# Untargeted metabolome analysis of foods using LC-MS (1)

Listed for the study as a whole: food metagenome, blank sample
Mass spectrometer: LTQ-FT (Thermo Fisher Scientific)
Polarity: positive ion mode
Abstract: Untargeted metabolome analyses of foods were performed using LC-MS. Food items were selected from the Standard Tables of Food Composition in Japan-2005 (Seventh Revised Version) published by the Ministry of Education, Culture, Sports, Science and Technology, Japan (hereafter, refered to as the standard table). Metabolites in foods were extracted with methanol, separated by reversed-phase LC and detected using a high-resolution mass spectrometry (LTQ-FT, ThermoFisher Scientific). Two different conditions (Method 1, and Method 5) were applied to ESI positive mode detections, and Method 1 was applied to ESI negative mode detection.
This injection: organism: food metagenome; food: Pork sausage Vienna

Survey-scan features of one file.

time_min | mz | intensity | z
67.92 | 202.122 | 7.5e3 | -
67.92 | 426.288 | 7.2e3 | -
67.92 | 440.265 | 7.1e3 | -
67.92 | 376.285 | 7.0e3 | -
67.92 | 371.150 | 4.9e3 | -
67.92 | 325.198 | 3.1e3 | -
67.98 | 195.101 | 2.1e4 | -
67.98 | 486.299 | 7.1e3 | -
67.98 | 327.218 | 3.7e3 | -
68.05 | 1201.663 | 1.8e4 | -
68.05 | 613.267 | 1.0e4 | -
68.05 | 295.226 | 6.8e3 | -
68.11 | 390.266 | 7.6e3 | -
68.17 | 408.277 | 1.1e4 | -
68.17 | 364.268 | 6.7e3 | -
68.23 | 639.282 | 9.0e3 | -
68.23 | 325.215 | 4.0e3 | -
68.28 | 854.536 | 1.5e4 | -
68.35 | 306.170 | 3.2e4 | -
68.35 | 650.274 | 1.4e4 | -
68.35 | 194.445 | 1.1e4 | -
68.35 | 583.450 | 9.5e3 | -
68.42 | 586.263 | 4.0e4 | -
68.42 | 964.818 | 3.8e4 | -
68.42 | 962.240 | 3.3e4 | -
68.42 | 517.716 | 2.8e4 | -
68.42 | 750.201 | 2.7e4 | -
68.42 | 612.640 | 2.5e4 | -
68.42 | 959.671 | 2.3e4 | -
68.42 | 562.070 | 2.2e4 | -
68.42 | 675.747 | 2.1e4 | -
68.42 | 847.059 | 2.0e4 | -
68.42 | 747.082 | 2.0e4 | -
68.42 | 1127.628 | 1.8e4 | -
68.42 | 481.132 | 1.7e4 | -
68.42 | 583.649 | 1.6e4 | -
68.48 | 401.218 | 8.8e4 | 1
68.48 | 614.738 | 2.9e4 | 2
68.48 | 516.970 | 2.3e4 | -
68.48 | 696.320 | 1.9e4 | -
